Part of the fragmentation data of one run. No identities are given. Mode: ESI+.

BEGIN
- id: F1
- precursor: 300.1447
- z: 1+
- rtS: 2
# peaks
99.0936  9 | 113.9986  4 | 129.0816  4 | 168.0812  6 |
180.9691  7 | 200.0426  5 | 225.2475  4 | 226.1182  6 |
236.2559  3 | 240.1174  4 | 255.2802  5 | 264.1683  4 |
282.2652  52 | 283.2448  100
END

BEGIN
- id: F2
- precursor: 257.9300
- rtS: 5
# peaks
85.0424  12 | 94.9970  10 | 117.0621  11 | 137.1039  8 |
147.1177  8 | 153.0688  10 | 187.1539  18 | 199.1842  11 |
209.0584  8 | 216.1818  18 | 217.0184  23 | 239.1340  17 |
240.1736  100 | 241.1477  74
END

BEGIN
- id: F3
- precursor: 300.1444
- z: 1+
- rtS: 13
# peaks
98.0824  9 | 135.1254  4 | 136.0138  9 | 168.1137  9 |
199.0930  5 | 208.1431  8 | 228.1745  4 | 238.2392  5 |
242.1868  5 | 247.0269  9 | 265.0495  5 | 269.1239  4 |
282.2642  85 | 283.1252  100
END

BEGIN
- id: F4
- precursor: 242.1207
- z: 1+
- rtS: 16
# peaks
88.0943  9 | 111.0751  10 | 121.1011  13 | 181.1422  8 |
182.1854  75 | 184.0916  7 | 189.2054  7 | 200.1198  13 |
201.0308  38 | 206.2039  10 | 211.2176  8 | 213.1572  8 |
224.1083  100 | 225.2489  41
END

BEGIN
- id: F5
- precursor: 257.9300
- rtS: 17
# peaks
123.1401  18 | 137.9410  11 | 145.0041  16 | 147.1634  21 |
160.0339  12 | 165.1776  10 | 183.0670  42 | 198.0846  11 |
201.0935  10 | 212.1739  8 | 217.0167  29 | 239.0468  30 |
240.0940  56 | 241.1504  100
END

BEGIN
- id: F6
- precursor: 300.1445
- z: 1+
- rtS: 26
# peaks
174.1117  5 | 175.0571  8 | 182.0766  4 | 183.0956  10 |
211.9429  8 | 226.0363  4 | 239.0692  7 | 239.9728  10 |
241.2626  5 | 258.1792  13 | 259.1101  8 | 264.1634  11 |
283.1839  100 | 284.0321  9
END

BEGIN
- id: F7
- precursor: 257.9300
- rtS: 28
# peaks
98.9955  27 | 118.0912  19 | 129.0220  14 | 147.9120  26 |
163.2120  21 | 197.1140  30 | 200.9594  11 | 205.1609  11 |
215.1346  27 | 216.9530  100 | 220.9650  10 | 229.0045  11 |
239.2108  35 | 241.2719  98
END

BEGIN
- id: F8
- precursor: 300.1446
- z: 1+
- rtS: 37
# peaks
106.0466  7 | 168.0172  7 | 178.0365  6 | 179.1168  5 |
225.2102  5 | 226.0323  8 | 240.9312  8 | 246.0621  5 |
254.2529  18 | 258.1319  12 | 264.2679  15 | 272.0877  8 |
282.2590  56 | 283.1759  100
END

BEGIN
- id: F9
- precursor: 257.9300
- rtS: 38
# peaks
59.0672  28 | 117.0533  21 | 133.0851  21 | 147.1154  44 |
169.0107  25 | 183.1746  38 | 198.1512  21 | 201.1111  23 |
216.1647  21 | 216.9492  100 | 234.8589  26 | 239.0851  55 |
240.2810  84 | 241.1262  74
END

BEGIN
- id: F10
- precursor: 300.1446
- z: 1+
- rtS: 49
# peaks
59.0895  4 | 123.0388  6 | 198.2222  3 | 226.1165  8 |
240.2697  9 | 241.0340  3 | 244.1648  8 | 255.1857  18 |
264.3099  14 | 265.1109  3 | 268.2580  4 | 270.1202  13 |
282.1453  49 | 283.2538  100
END

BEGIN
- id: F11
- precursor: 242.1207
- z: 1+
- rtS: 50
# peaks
88.1124  42 | 98.9669  18 | 109.0236  7 | 127.1500  29 |
128.0560  14 | 169.1094  29 | 170.0835  23 | 179.8987  21 |
181.1086  42 | 182.0374  70 | 183.0777  24 | 196.1337  32 |
199.7852  100 | 200.9833  40
END

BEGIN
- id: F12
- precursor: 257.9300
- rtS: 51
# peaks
89.0774  18 | 153.1505  18 | 183.1633  44 | 200.0250  16 |
212.1720  16 | 214.0935  16 | 216.8340  51 | 219.2558  16 |
221.1103  23 | 229.0828  19 | 230.1326  33 | 238.9881  87 |
240.1186  91 | 241.1849  100
END

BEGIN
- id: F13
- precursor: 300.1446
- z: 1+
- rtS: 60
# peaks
137.0042  5 | 142.9798  5 | 152.9687  10 | 171.0346  10 |
212.1472  6 | 240.0835  22 | 241.1769  6 | 242.1741  6 |
255.2958  6 | 257.0943  8 | 258.0552  10 | 265.0845  13 |
282.3304  81 | 283.1624  100
END

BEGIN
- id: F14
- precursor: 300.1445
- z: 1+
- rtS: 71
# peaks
102.9555  5 | 145.1894  6 | 168.0149  14 | 192.9184  9 |
212.2173  6 | 224.0616  5 | 239.0896  16 | 241.1864  4 |
255.0617  17 | 264.2431  5 | 265.2389  10 | 269.2711  6 |
282.2209  82 | 283.2219  100
END

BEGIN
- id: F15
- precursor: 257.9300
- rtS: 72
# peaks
68.0990  26 | 103.0535  36 | 117.0791  21 | 157.1660  20 |
186.0103  17 | 198.1043  45 | 213.2459  35 | 223.1962  26 |
225.1471  39 | 230.1448  18 | 237.0219  19 | 240.1397  100 |
241.2049  95 | 250.7553  22
END

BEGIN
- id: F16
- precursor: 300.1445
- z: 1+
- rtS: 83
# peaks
105.9181  9 | 129.9254  5 | 168.0188  9 | 199.0963  12 |
237.0437  6 | 240.2191  12 | 242.2369  10 | 254.1775  26 |
255.0663  8 | 258.0678  6 | 269.1020  8 | 280.1876  6 |
282.0958  58 | 283.1693  100
END

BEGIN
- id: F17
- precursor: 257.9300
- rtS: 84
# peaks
117.0486  11 | 139.9329  20 | 143.0172  13 | 158.0209  12 |
186.1520  26 | 197.0938  19 | 199.1417  24 | 214.9419  15 |
216.0633  31 | 217.0915  66 | 219.2273  34 | 234.8859  12 |
240.2266  44 | 241.2342  100
END

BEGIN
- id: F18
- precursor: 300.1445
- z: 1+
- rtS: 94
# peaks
112.0175  4 | 129.1602  4 | 137.0389  6 | 168.0822  4 |
184.1644  3 | 199.1098  8 | 212.2304  4 | 237.0675  3 |
242.1583  6 | 254.1703  6 | 265.1465  12 | 280.2363  4 |
282.1377  100 | 283.1435  86
END

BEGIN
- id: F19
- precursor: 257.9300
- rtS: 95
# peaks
116.9611  20 | 147.0757  13 | 179.1660  11 | 184.1042  13 |
185.9501  11 | 199.1660  23 | 200.1343  21 | 200.9154  12 |
213.0632  19 | 215.2307  15 | 216.9666  77 | 239.0793  41 |
240.1398  66 | 241.1496  100
END

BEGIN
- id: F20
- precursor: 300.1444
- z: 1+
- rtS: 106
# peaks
90.0194  3 | 155.0777  4 | 167.9950  8 | 169.1021  4 |
177.0973  6 | 182.1074  3 | 195.1388  4 | 211.1338  7 |
241.0014  4 | 264.2319  9 | 282.1219  53 | 283.1827  100 |
283.8292  4 | 290.8174  4
END

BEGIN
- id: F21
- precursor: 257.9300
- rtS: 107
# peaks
99.1003  16 | 123.0306  23 | 128.1576  11 | 147.1317  24 |
160.0468  8 | 178.2134  7 | 186.1118  19 | 197.0508  29 |
204.9827  21 | 216.8949  74 | 230.0732  15 | 238.9456  11 |
240.1160  85 | 241.1382  100
END

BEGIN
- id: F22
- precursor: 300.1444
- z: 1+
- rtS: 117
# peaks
140.1829  4 | 168.1626  4 | 226.1500  4 | 229.1993  8 |
240.2865  9 | 241.1924  8 | 243.1967  4 | 255.2461  9 |
259.0111  6 | 264.2331  7 | 265.3250  10 | 268.2948  7 |
282.2649  42 | 283.1692  100
END

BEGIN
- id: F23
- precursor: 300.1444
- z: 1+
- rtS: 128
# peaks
123.0855  7 | 128.0243  10 | 172.1915  7 | 172.9879  14 |
179.0969  7 | 200.1028  9 | 212.1884  9 | 240.1674  21 |
241.0471  14 | 254.2371  13 | 264.0504  6 | 264.9143  7 |
282.0744  90 | 283.1817  100
END

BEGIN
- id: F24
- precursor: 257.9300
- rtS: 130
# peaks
106.0328  10 | 133.0410  11 | 141.0337  20 | 183.2176  17 |
197.0099  12 | 198.0541  37 | 199.1498  8 | 199.9783  15 |
216.0176  10 | 216.9370  24 | 226.0761  23 | 239.2090  30 |
240.1738  72 | 241.1497  100
END

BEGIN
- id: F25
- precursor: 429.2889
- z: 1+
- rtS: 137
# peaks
116.9773  96 | 215.0481  9 | 216.1269  10 | 238.8768  10 |
309.1579  8 | 318.8805  19 | 330.9330  8 | 341.0602  25 |
353.3520  5 | 355.2471  7 | 371.0685  100 | 393.3128  7 |
411.1462  17 | 412.1484  11
END

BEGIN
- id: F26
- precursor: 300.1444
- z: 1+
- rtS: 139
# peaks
105.9686  11 | 198.0337  8 | 200.0502  10 | 226.0073  7 |
239.0734  41 | 240.3012  11 | 242.2161  9 | 243.1963  6 |
255.1987  17 | 257.0966  7 | 264.3008  9 | 265.2627  12 |
282.1702  94 | 283.1349  100
END

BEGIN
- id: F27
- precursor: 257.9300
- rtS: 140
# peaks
126.0704  9 | 167.8737  19 | 184.1888  10 | 197.0945  11 |
197.9971  17 | 199.0090  13 | 212.9267  20 | 216.2340  18 |
216.9160  13 | 222.9728  9 | 230.1448  30 | 239.1181  32 |
240.1685  76 | 241.1190  100
END

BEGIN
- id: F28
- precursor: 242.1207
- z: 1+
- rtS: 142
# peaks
124.0634  8 | 130.0641  4 | 136.1286  6 | 180.1686  5 |
182.0257  24 | 183.0722  8 | 199.0085  13 | 200.1243  21 |
206.1326  8 | 210.2164  9 | 213.8663  7 | 224.0668  100 |
225.1746  44 | 237.1127  4
END

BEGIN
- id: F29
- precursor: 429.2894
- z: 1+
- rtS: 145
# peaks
116.9911  100 | 215.1953  5 | 271.2294  5 | 299.0135  4 |
318.9044  12 | 331.0257  8 | 340.9736  29 | 344.1943  4 |
351.3078  4 | 359.2552  4 | 371.2605  55 | 384.2641  4 |
411.2911  32 | 412.3222  8
END

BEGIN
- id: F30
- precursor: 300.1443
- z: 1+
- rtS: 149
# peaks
139.1479  4 | 168.0669  4 | 170.0416  3 | 239.1130  5 |
239.9916  6 | 241.0065  5 | 255.1347  3 | 256.1869  14 |
258.1141  6 | 259.1369  10 | 264.2984  14 | 281.1204  5 |
282.2004  42 | 283.1961  100
END

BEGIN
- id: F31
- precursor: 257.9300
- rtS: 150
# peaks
88.1013  8 | 97.0398  7 | 104.0976  7 | 147.1784  15 |
155.0788  8 | 155.9359  16 | 195.1883  9 | 211.9203  28 |
213.1471  7 | 216.8822  36 | 223.1871  8 | 239.1951  18 |
240.2715  55 | 241.0730  100
END

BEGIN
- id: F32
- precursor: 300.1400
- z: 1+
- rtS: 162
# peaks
88.0012  3 | 125.0261  10 | 166.0764  5 | 185.2017  4 |
217.9675  4 | 242.0040  9 | 255.0602  5 | 267.0202  3 |
268.0675  17 | 272.2195  7 | 281.0932  6 | 282.2408  50 |
283.1163  100 | 283.9834  5
END

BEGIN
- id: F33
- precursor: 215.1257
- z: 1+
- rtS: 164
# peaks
115.0677  4 | 123.0791  33 | 129.0264  23 | 130.1698  7 |
141.1465  32 | 150.9542  8 | 156.1742  9 | 166.1849  12 |
179.1462  25 | 183.0910  15 | 187.2251  11 | 195.1019  9 |
197.1544  100 | 198.1352  27
END

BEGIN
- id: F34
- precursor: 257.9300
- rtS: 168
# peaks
132.8793  11 | 145.0577  10 | 166.2126  15 | 168.1212  12 |
183.0786  11 | 184.0445  22 | 197.0870  9 | 212.0452  22 |
216.8444  18 | 223.0966  11 | 225.1028  9 | 239.1642  28 |
240.1823  68 | 241.1412  100
END

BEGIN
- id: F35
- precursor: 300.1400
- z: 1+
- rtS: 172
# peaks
111.0538  11 | 131.1444  4 | 137.9256  5 | 165.1767  7 |
207.0409  7 | 226.1372  7 | 230.1060  6 | 239.1457  11 |
246.0103  5 | 253.1752  6 | 257.0448  6 | 265.2754  15 |
268.2460  10 | 283.1186  100
END

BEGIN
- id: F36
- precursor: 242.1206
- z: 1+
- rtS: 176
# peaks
137.1752  5 | 140.1347  10 | 142.0946  5 | 171.9995  6 |
180.9237  11 | 182.1028  32 | 183.1854  12 | 189.1453  6 |
200.0166  26 | 200.9065  11 | 206.2131  9 | 207.2597  17 |
224.2646  100 | 225.2827  22
END

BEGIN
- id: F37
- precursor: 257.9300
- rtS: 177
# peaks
142.0857  24 | 160.1908  18 | 183.1504  12 | 192.9681  28 |
197.1093  25 | 201.1125  12 | 216.8962  56 | 221.2793  20 |
223.1826  21 | 226.0567  13 | 235.0642  11 | 239.1529  49 |
240.1138  99 | 241.1360  100
END

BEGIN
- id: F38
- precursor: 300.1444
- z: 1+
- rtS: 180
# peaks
168.0030  7 | 203.1263  50 | 211.1810  6 | 222.1512  14 |
225.1623  7 | 240.2343  12 | 241.2728  16 | 254.1916  6 |
255.0850  12 | 258.8402  21 | 264.2082  17 | 272.0987  14 |
282.2144  97 | 283.1867  100
END

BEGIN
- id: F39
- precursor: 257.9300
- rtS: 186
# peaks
98.9648  27 | 139.0207  27 | 141.1223  29 | 145.1075  17 |
156.1310  20 | 182.9810  23 | 184.1558  22 | 215.1341  28 |
216.9339  52 | 220.9058  21 | 230.2094  18 | 239.0857  36 |
240.1937  96 | 241.1677  100
END

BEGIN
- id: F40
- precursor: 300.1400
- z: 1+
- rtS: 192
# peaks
106.1183  4 | 128.0137  7 | 131.0672  7 | 160.0226  8 |
222.0865  4 | 240.0840  10 | 247.0084  8 | 254.2946  8 |
255.2016  9 | 256.2432  7 | 257.2386  7 | 272.1852  6 |
282.1822  46 | 283.1881  100
END

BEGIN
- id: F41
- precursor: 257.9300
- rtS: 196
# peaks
98.9914  14 | 149.0689  12 | 151.1808  17 | 165.0068  21 |
183.1888  12 | 184.1734  10 | 195.2282  8 | 213.2491  10 |
215.2315  8 | 216.9205  46 | 223.2496  12 | 239.2196  26 |
240.2747  41 | 241.2760  100
END

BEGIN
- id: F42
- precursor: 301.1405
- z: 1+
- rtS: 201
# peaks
240.2327  22 | 301.1442  100
END

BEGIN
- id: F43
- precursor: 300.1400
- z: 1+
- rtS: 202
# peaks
110.0372  5 | 111.9979  5 | 129.1010  5 | 133.0892  5 |
193.1749  7 | 208.2429  5 | 240.2695  19 | 241.1308  4 |
254.2137  18 | 258.0282  4 | 260.2427  4 | 264.2224  13 |
277.0984  4 | 283.3376  100
END

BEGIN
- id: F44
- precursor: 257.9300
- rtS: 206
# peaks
143.1538  12 | 150.9995  11 | 179.0044  16 | 180.8549  12 |
193.2158  11 | 197.2165  27 | 198.0317  15 | 200.1207  21 |
215.1019  14 | 216.8842  44 | 223.2106  13 | 230.1412  12 |
240.1688  100 | 241.2119  96
END

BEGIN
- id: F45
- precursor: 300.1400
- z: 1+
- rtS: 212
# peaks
125.0967  8 | 152.0923  8 | 172.1427  8 | 182.1906  4 |
186.0059  6 | 191.1189  7 | 237.1860  6 | 240.1734  15 |
241.1988  10 | 255.2630  6 | 259.9121  5 | 268.2121  5 |
282.2325  84 | 283.3001  100
END

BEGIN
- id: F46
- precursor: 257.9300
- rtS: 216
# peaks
81.0112  7 | 100.1217  8 | 144.9186  5 | 157.0984  11 |
165.1882  7 | 187.2426  8 | 195.0237  10 | 197.1878  21 |
211.0583  6 | 216.9018  35 | 230.2184  12 | 235.0617  17 |
239.1969  48 | 241.2094  100
END

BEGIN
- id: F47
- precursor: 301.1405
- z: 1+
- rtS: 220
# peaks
106.0647  1 | 240.2328  20 | 301.1441  100
END

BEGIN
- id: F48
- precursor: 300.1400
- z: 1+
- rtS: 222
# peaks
106.0424  6 | 132.0235  6 | 132.9194  6 | 168.1839  11 |
198.1885  7 | 240.1044  29 | 242.0740  6 | 255.1937  26 |
258.2654  25 | 265.1519  8 | 268.1546  11 | 282.2135  57 |
283.1356  100 | 284.0405  8
END

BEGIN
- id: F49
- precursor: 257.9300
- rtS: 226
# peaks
104.1297  16 | 116.0062  15 | 137.9727  10 | 184.0419  18 |
188.0885  18 | 198.8426  17 | 213.1354  12 | 215.2183  37 |
216.9933  10 | 223.2629  19 | 226.1592  18 | 239.2473  79 |
240.2492  69 | 241.0444  100
END

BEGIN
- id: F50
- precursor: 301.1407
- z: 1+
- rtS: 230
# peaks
240.2327  21 | 301.1439  100
END

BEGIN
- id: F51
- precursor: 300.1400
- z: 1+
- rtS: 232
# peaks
132.0204  13 | 187.1266  8 | 199.9645  14 | 214.8654  6 |
220.1273  7 | 238.7622  6 | 240.1693  11 | 244.1533  10 |
245.1053  7 | 255.0390  6 | 259.1768  8 | 281.2197  8 |
282.2208  73 | 283.1251  100
END

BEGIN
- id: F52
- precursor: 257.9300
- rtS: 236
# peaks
98.9917  11 | 117.0784  20 | 138.1841  11 | 171.0370  10 |
181.1468  24 | 182.1839  10 | 183.1559  8 | 213.1284  14 |
216.8863  49 | 221.1992  20 | 226.1364  29 | 239.0224  25 |
240.2786  51 | 241.2022  100
END

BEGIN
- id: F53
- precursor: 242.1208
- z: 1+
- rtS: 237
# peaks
138.9563  9 | 166.0803  16 | 168.1685  11 | 170.0647  8 |
181.9414  72 | 185.1922  10 | 196.1093  12 | 198.9728  14 |
199.9972  21 | 200.8683  13 | 206.0408  38 | 214.1233  33 |
224.0798  100 | 225.1788  79
END

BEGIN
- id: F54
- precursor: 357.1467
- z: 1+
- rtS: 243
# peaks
109.0252  6 | 237.1759  5 | 247.2361  25 | 259.1176  6 |
263.7910  6 | 265.2139  100 | 268.0291  5 | 283.2298  53 |
294.2605  5 | 298.0244  6 | 311.2348  21 | 321.1573  10 |
339.2831  100 | 340.2612  9
END

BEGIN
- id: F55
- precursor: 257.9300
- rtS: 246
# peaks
136.8936  11 | 147.1504  14 | 181.1493  10 | 183.0865  10 |
184.9304  9 | 197.0307  26 | 197.9431  14 | 199.2568  10 |
204.9783  9 | 213.1107  30 | 216.8412  57 | 239.0222  38 |
240.1842  59 | 241.0757  100
END

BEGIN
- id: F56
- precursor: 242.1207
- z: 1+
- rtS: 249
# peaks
80.0517  24 | 81.0425  18 | 123.0981  22 | 123.9985  22 |
125.1185  47 | 165.1693  13 | 182.1035  57 | 196.1649  19 |
200.0152  97 | 200.9186  86 | 205.2106  41 | 206.2221  28 |
207.1755  11 | 225.1857  100
END

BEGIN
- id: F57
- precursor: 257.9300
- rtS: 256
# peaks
85.0960  17 | 103.0239  12 | 113.0695  9 | 127.9989  18 |
165.0575  13 | 182.0576  11 | 197.2532  21 | 212.2077  10 |
214.9079  9 | 216.8825  23 | 230.2585  12 | 239.0202  19 |
240.1023  100 | 241.0878  43
END

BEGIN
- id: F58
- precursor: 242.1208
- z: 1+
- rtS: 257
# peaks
86.0592  7 | 142.1679  13 | 173.1071  6 | 182.0466  35 |
183.1985  9 | 186.1859  8 | 196.1684  21 | 197.9496  20 |
200.0259  48 | 201.0854  25 | 206.2070  22 | 215.2119  14 |
224.1569  100 | 225.1429  41
END

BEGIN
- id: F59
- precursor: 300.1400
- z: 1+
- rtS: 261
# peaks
127.0941  6 | 142.0882  7 | 177.0565  8 | 178.0906  8 |
186.0909  10 | 226.9985  8 | 240.1598  17 | 241.1080  20 |
241.9373  15 | 265.2470  27 | 268.2037  27 | 282.0735  100 |
283.0872  95 | 283.9920  14
END

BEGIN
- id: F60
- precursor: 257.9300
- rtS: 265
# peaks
137.1386  14 | 141.0646  12 | 149.1443  14 | 156.0518  25 |
187.2393  20 | 199.0044  13 | 211.1989  18 | 216.7870  42 |
223.2593  44 | 229.1662  17 | 230.2830  29 | 239.2145  15 |
240.1007  100 | 241.2056  44
END

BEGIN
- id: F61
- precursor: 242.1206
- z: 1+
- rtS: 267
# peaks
112.0172  9 | 115.1332  23 | 125.1005  9 | 139.1835  13 |
141.0116  16 | 151.0721  9 | 177.1709  11 | 181.9680  42 |
185.0707  10 | 196.1148  23 | 200.1367  37 | 205.1638  12 |
224.0732  100 | 225.0487  49
END

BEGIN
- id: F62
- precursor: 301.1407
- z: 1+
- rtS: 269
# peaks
240.2327  23 | 245.0802  1 | 301.1432  100
END

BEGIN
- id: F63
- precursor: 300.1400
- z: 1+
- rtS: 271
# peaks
140.0896  6 | 169.0488  7 | 184.0154  5 | 200.0295  11 |
240.9543  9 | 242.2947  22 | 243.0918  5 | 255.1631  8 |
264.1574  6 | 265.1040  14 | 266.8474  5 | 273.1680  10 |
282.2258  43 | 283.1801  100
END

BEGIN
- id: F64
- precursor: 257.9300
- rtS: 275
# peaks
152.9353  10 | 186.0872  13 | 187.2398  9 | 195.1890  9 |
196.9989  11 | 198.1348  15 | 200.1871  13 | 211.9085  12 |
214.1834  9 | 215.1676  23 | 216.1268  17 | 217.1947  23 |
240.1775  100 | 241.2581  82
END

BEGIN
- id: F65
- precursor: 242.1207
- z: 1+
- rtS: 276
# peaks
111.0394  10 | 139.8672  19 | 144.0790  18 | 164.8417  9 |
182.1386  58 | 183.0427  23 | 184.1031  13 | 189.1302  12 |
196.1055  12 | 200.1028  37 | 200.9154  10 | 206.0688  16 |
224.1060  100 | 225.0793  50
END

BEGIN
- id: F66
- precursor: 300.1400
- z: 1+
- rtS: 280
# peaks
123.1559  22 | 139.1737  7 | 164.9470  23 | 170.0732  8 |
173.2058  21 | 212.1520  25 | 214.8754  9 | 241.1068  39 |
245.1648  16 | 256.1025  7 | 258.2591  12 | 264.3057  9 |
282.2010  41 | 283.2712  100
END

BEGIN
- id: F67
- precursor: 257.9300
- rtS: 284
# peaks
112.0190  19 | 167.0780  30 | 184.0071  24 | 196.9315  22 |
198.1481  31 | 199.9338  15 | 212.1346  21 | 213.0731  17 |
215.1176  34 | 217.0432  44 | 229.1784  19 | 239.2278  84 |
240.1923  97 | 241.0837  100
END

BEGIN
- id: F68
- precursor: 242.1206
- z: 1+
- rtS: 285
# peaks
97.9906  11 | 137.1231  8 | 142.1826  11 | 154.1060  8 |
180.9023  7 | 181.9904  29 | 182.9294  6 | 188.2018  7 |
200.0369  27 | 201.0371  15 | 214.1801  6 | 223.2358  4 |
224.2119  100 | 225.1664  23
END

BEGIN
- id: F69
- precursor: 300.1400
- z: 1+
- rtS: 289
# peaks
90.0210  7 | 131.0817  8 | 157.9547  8 | 167.9693  9 |
191.9926  16 | 207.1705  9 | 226.1252  7 | 239.3033  12 |
240.2788  12 | 241.0837  14 | 242.0491  7 | 265.2088  24 |
282.2120  38 | 283.2827  100
END

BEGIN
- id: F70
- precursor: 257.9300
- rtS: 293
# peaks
106.0199  16 | 145.8457  17 | 158.0263  14 | 159.0613  19 |
171.1133  16 | 173.2099  18 | 198.0309  16 | 211.1481  12 |
221.0993  14 | 226.2153  18 | 230.2175  30 | 239.0523  64 |
240.1443  78 | 241.2180  100
END

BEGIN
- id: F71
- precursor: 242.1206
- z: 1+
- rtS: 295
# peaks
123.0852  9 | 124.9958  8 | 130.0300  10 | 157.0599  10 |
160.0039  7 | 182.1431  59 | 189.1392  11 | 194.1804  9 |
200.1171  56 | 201.0445  24 | 206.9337  13 | 223.0797  15 |
224.2292  100 | 225.2565  10
END

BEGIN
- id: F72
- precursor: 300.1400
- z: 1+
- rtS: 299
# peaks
112.1130  6 | 159.0707  7 | 168.1509  8 | 171.1186  8 |
240.1358  14 | 241.0676  10 | 242.2510  7 | 255.1165  24 |
256.0488  9 | 258.0829  8 | 282.2664  93 | 283.2652  100 |
284.0351  18 | 287.7958  7
END

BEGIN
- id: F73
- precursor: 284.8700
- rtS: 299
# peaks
164.9287  5 | 284.8706  100
END

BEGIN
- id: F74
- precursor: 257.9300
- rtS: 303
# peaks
103.0743  16 | 129.0140  20 | 132.0611  11 | 142.1550  12 |
146.0666  14 | 165.0794  13 | 183.2120  18 | 211.2086  22 |
214.8269  19 | 216.8410  30 | 223.0232  24 | 239.2125  23 |
240.1592  100 | 241.1792  73
END

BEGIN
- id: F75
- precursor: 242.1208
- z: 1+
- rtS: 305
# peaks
80.9308  10 | 106.0290  8 | 125.9830  7 | 156.1068  9 |
178.0910  13 | 181.0334  39 | 182.0454  33 | 184.1867  10 |
195.2135  13 | 206.0154  19 | 214.1016  11 | 215.1044  7 |
223.9878  100 | 225.1149  30
END

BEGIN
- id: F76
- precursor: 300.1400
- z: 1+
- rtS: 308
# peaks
126.9372  13 | 168.0945  5 | 236.1543  8 | 243.1885  10 |
255.1054  6 | 256.1855  6 | 258.0363  8 | 259.0439  15 |
264.0648  19 | 265.1064  6 | 269.1968  13 | 281.1495  15 |
282.0247  44 | 283.1230  100
END

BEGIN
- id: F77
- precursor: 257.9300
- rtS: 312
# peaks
85.0724  20 | 149.1352  18 | 151.9822  26 | 173.9864  32 |
177.2043  35 | 198.1174  16 | 200.8731  18 | 212.9930  34 |
216.2385  27 | 230.2385  53 | 234.8629  24 | 239.2993  92 |
240.2823  60 | 241.2427  100
END

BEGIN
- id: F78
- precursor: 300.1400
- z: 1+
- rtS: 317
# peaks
113.0749  4 | 127.0335  11 | 164.1352  6 | 170.9438  8 |
236.0543  21 | 241.1334  20 | 255.2529  4 | 258.2929  6 |
265.1610  14 | 265.7888  4 | 282.1669  75 | 283.2857  100 |
283.9980  5 | 290.9318  22
END

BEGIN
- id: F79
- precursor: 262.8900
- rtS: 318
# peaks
95.0923  14 | 121.0450  13 | 123.0589  18 | 132.1349  100 |
133.1512  12 | 141.1490  13 | 149.1579  33 | 151.1719  14 |
165.0353  22 | 175.1945  28 | 203.2412  22 | 220.1833  19 |
221.1442  13 | 246.2248  21
END

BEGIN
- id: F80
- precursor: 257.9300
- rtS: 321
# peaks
153.0289  7 | 175.0484  6 | 196.1647  9 | 197.1178  11 |
198.1111  24 | 199.1614  8 | 201.0897  11 | 215.0161  9 |
222.0953  9 | 223.2340  12 | 230.1732  7 | 239.1787  41 |
240.1922  100 | 241.2682  84
END

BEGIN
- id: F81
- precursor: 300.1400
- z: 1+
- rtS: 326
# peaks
123.0334  8 | 162.0261  5 | 190.1108  4 | 214.9448  9 |
238.0695  5 | 239.0619  4 | 241.0781  13 | 245.9513  7 |
254.0998  5 | 256.2108  11 | 258.0582  12 | 272.2425  5 |
282.1972  34 | 283.1357  100
END

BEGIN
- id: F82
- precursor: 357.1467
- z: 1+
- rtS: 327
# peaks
136.8362  12 | 171.0410  7 | 265.2523  79 | 282.2543  7 |
283.1935  79 | 296.8430  10 | 298.0309  7 | 311.2526  25 |
312.2735  11 | 313.1899  8 | 325.2477  6 | 339.2505  100 |
340.2612  17 | 348.7363  10
END

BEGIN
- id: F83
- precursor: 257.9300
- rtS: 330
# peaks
117.1371  11 | 140.8795  11 | 180.1921  10 | 183.1261  16 |
184.1814  12 | 199.1949  15 | 212.0971  13 | 213.0897  35 |
215.0365  21 | 216.1573  12 | 230.2515  26 | 239.2160  50 |
240.2016  62 | 241.2009  100
END

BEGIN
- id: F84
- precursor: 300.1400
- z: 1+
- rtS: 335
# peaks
99.0939  8 | 127.0256  7 | 144.0268  11 | 168.0961  26 |
183.1980  7 | 208.0520  30 | 216.2230  12 | 225.1071  14 |
253.1988  7 | 265.2407  27 | 267.1876  17 | 271.8142  10 |
282.2437  98 | 283.2202  100
END

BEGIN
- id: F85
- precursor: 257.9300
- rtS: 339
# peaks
85.0859  9 | 103.1045  12 | 127.0599  6 | 137.1671  8 |
169.0133  8 | 177.1109  9 | 181.1810  5 | 184.1809  12 |
215.9288  21 | 216.9125  26 | 226.2582  8 | 229.1946  11 |
230.2242  12 | 241.1436  100
END

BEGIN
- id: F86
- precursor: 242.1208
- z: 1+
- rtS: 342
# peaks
105.0758  7 | 117.9178  12 | 124.1323  12 | 147.0819  7 |
168.1549  7 | 182.0371  18 | 183.1103  7 | 184.0832  11 |
200.1535  50 | 201.0265  7 | 205.0807  15 | 206.1395  14 |
223.1674  6 | 224.2061  100
END

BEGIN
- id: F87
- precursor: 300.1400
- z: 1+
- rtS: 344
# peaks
100.0112  16 | 124.1490  11 | 169.1428  13 | 186.0250  12 |
223.1005  20 | 226.1069  12 | 239.2377  8 | 240.2968  11 |
240.9889  15 | 249.0698  8 | 255.0475  7 | 268.2191  10 |
282.0552  67 | 283.2855  100
END

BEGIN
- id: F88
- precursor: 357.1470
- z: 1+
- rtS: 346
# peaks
208.9914  6 | 223.0757  5 | 246.2488  4 | 247.2099  12 |
265.1655  100 | 283.2159  41 | 297.0532  8 | 297.9507  6 |
311.2706  23 | 312.2995  6 | 315.2184  4 | 338.7017  12 |
339.3476  71 | 348.7550  5
END

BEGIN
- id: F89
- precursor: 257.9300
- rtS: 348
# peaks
103.0983  13 | 117.0851  17 | 123.0355  18 | 129.1523  19 |
148.0728  35 | 186.1191  26 | 198.0204  20 | 213.0067  13 |
216.9426  20 | 223.1876  23 | 226.2018  34 | 237.2306  22 |
240.2068  70 | 241.2162  100
END

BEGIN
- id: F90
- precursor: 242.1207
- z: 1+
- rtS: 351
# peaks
83.0829  7 | 123.1132  6 | 140.0308  10 | 149.1015  19 |
154.1254  9 | 156.0471  8 | 182.2058  24 | 183.1678  17 |
184.1848  20 | 198.2446  11 | 200.0651  20 | 207.0713  12 |
224.1489  100 | 225.1015  51
END

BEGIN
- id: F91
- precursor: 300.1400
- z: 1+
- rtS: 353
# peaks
167.9853  17 | 169.1040  11 | 182.1892  4 | 219.8799  9 |
226.0470  41 | 237.1385  6 | 240.2482  10 | 242.2914  5 |
245.0654  7 | 247.0987  7 | 253.0468  9 | 257.0229  7 |
282.2392  74 | 283.3066  100
END

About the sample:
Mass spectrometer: LTQ Velos ETD
Method: LC-MS/MS lipidomics, positive mode
Run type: blank
Study: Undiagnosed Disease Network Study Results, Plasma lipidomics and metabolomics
